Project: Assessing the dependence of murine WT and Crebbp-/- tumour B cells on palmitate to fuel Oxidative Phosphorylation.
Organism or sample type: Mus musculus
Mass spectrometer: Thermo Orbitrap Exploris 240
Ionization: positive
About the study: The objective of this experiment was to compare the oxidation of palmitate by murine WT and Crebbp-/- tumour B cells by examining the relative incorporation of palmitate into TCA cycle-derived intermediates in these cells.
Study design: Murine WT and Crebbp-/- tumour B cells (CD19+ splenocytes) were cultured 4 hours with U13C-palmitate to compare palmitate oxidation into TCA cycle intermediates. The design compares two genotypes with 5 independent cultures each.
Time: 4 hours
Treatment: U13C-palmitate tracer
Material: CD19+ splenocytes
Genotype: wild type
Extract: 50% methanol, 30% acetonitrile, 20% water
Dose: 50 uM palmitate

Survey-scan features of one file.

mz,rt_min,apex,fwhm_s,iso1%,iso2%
116.071,6.07,4.9e7,8,7,4
327.159,6.07,4.9e6,14,17,6
70.065,6.07,1.0e6,8,7,5
161.107,6.12,1.4e6,11,-,-
194.085,6.15,1.4e6,12,-,-
171.113,6.17,4.7e6,5,-,-
104.071,6.17,3.3e6,19,-,-
112.087,6.17,2.9e6,7,-,-
116.071,6.20,1.1e7,5,-,-
171.113,6.21,4.4e6,11,-,-
112.087,6.21,2.5e6,5,-,-
95.061,6.21,1.7e6,7,-,-
423.183,6.23,3.3e6,219,15,2
161.107,6.32,1.4e6,15,-,-
100.076,6.38,5.4e6,6,-,-
182.081,6.38,9.7e5,10,11,-
122.081,6.41,2.5e6,11,4,-
100.076,6.44,5.7e6,15,-,-
162.112,6.52,3.3e7,10,0,1
163.116,6.53,2.6e6,10,4,-
713.067,6.58,8.3e6,11,8,80
711.070,6.58,6.7e6,12,8,-
717.061,6.58,3.9e6,11,6,45
709.073,6.58,3.5e6,11,7,-
338.050,6.58,1.7e6,12,-,-
340.047,6.58,1.3e6,12,-,-
177.044,6.58,1.2e6,9,-,-
160.133,6.60,1.8e6,10,11,-
179.041,6.60,1.2e6,12,-,-
161.107,6.64,1.2e6,7,-,-
194.085,6.72,1.4e6,29,-,-
171.113,6.74,4.0e6,8,-,-
95.061,6.74,1.7e6,7,-,-
104.071,6.75,3.6e6,7,-,-
112.087,6.75,2.4e6,8,-,-
95.061,6.81,1.9e6,12,-,-
194.085,6.81,1.3e6,14,-,-
194.118,6.83,1.8e6,47,-,-
161.107,6.83,1.2e6,10,-,-
104.071,6.89,5.2e6,13,-,-
112.087,6.89,2.8e6,18,-,-
423.183,6.98,3.9e6,45,15,3
315.159,6.98,1.5e6,61,-,-
171.113,7.01,4.3e6,14,-,-
212.095,7.03,8.7e7,56,-,-
194.118,7.17,2.0e6,32,-,-
194.085,7.18,1.3e6,4,-,-
445.165,7.20,4.7e6,30,16,8
120.066,7.20,2.0e6,9,-,-
234.077,7.22,1.0e7,31,8,-
104.071,7.23,5.3e6,9,-,-
95.061,7.28,1.9e6,6,-,-
250.051,7.28,1.1e6,33,8,-
100.076,7.29,5.1e6,5,-,-
104.071,7.31,5.5e6,11,-,-
126.022,7.32,3.7e6,4,-,-
95.061,7.32,1.9e6,8,-,-
171.113,7.35,4.1e6,8,9,-
100.076,7.37,5.7e6,6,-,-
212.095,7.40,1.0e8,19,-,-
112.087,7.40,2.8e6,22,-,-
126.022,7.42,2.2e7,6,2,5
100.076,7.42,5.7e6,5,-,-
626.081,7.42,1.9e6,9,15,21
251.037,7.43,3.9e6,10,4,9
501.066,7.43,1.8e6,10,10,18
376.051,7.43,1.2e6,12,6,15
212.102,7.43,1.1e6,53,8,79
213.098,7.45,8.3e6,190,3,5
343.153,7.45,4.2e6,9,14,4
171.113,7.46,3.7e6,10,-,-
132.066,7.48,1.6e7,9,6,1
100.076,7.48,5.7e6,6,-,-
90.055,7.48,1.2e6,4,12,-
258.110,7.49,1.3e7,9,9,1
132.077,7.49,9.5e6,4,-,-
90.055,7.54,2.0e6,7,7,4
132.077,7.55,2.5e7,7,5,-
100.076,7.60,5.5e6,10,-,-
132.077,7.62,1.2e7,3,-,-
234.077,7.62,7.9e6,32,-,-
104.071,7.68,4.4e6,18,-,-
171.113,7.69,3.5e6,7,-,-
445.165,7.71,4.0e6,28,16,8
147.076,7.73,4.8e6,3,-,-
130.050,7.76,3.5e6,3,14,-
95.061,7.76,1.9e6,11,-,-
84.044,7.82,1.3e6,5,-,-
147.076,7.83,4.9e7,8,6,1
100.076,7.83,5.4e6,8,-,-
169.058,7.83,2.4e6,7,6,-
358.164,7.85,3.4e6,9,12,5
130.050,7.87,1.1e7,9,6,1
194.118,7.90,1.4e6,11,-,-
100.076,7.91,5.4e6,7,-,-
133.061,7.93,4.5e6,8,4,-
171.113,7.93,3.2e6,8,-,-
95.061,7.96,1.8e6,6,-,-
104.071,7.97,6.5e6,5,-,-
100.076,7.97,5.6e6,19,-,-
